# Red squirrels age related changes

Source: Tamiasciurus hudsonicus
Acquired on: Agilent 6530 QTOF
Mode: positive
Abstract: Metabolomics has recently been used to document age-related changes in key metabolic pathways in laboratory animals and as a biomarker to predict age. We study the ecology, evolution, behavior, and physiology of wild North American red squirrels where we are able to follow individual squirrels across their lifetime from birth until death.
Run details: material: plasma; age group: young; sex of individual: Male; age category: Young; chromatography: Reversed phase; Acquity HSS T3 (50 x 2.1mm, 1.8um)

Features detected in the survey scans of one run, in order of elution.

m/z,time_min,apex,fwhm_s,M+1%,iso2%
313.237,20.02,4.0e3,22,-,-
606.335,20.02,1.2e4,6,-,-
463.341,20.02,9.1e3,5,-,-
622.305,20.02,6.6e3,5,38,-
299.119,20.02,5.4e3,5,18,-
837.551,20.02,5.0e3,5,59,39
691.442,20.02,3.9e3,5,50,-
597.334,20.02,3.9e3,6,-,-
624.313,20.02,3.7e3,5,40,48
512.395,20.02,3.7e3,5,-,-
526.410,20.02,3.7e3,5,44,-
263.198,20.02,3.5e3,8,24,-
371.215,20.02,3.5e3,7,26,-
379.248,20.02,3.2e3,5,-,-
353.232,20.02,3.1e3,5,-,-
598.325,20.02,3.1e3,6,38,-
743.512,20.02,3.0e3,4,61,-
309.127,20.02,3.0e3,5,-,-
961.697,20.03,1.6e4,4,60,25
445.332,20.03,1.0e4,5,31,-
339.249,20.03,6.5e3,6,23,-
612.292,20.03,4.1e3,6,43,-
352.248,20.03,3.9e3,4,-,-
358.210,20.03,3.3e3,4,-,-
252.128,20.04,3.8e3,5,-,-
361.236,20.04,3.7e3,10,-,-
311.214,20.04,3.0e3,9,-,-
297.240,20.06,3.1e3,10,-,-
281.174,20.07,3.3e3,5,-,-
372.310,20.10,3.3e3,5,41,-
330.263,20.11,1.3e4,12,-,-
289.182,20.11,5.8e3,4,20,-
331.262,20.11,3.2e3,4,-,-
544.270,20.12,6.5e3,11,30,17
553.218,20.12,3.8e3,10,-,-
524.290,20.12,3.0e3,12,-,-
227.198,20.12,3.5e3,5,-,-
333.206,20.13,1.6e4,5,23,-
554.224,20.13,4.9e3,10,-,-
267.194,20.13,4.7e3,6,23,-
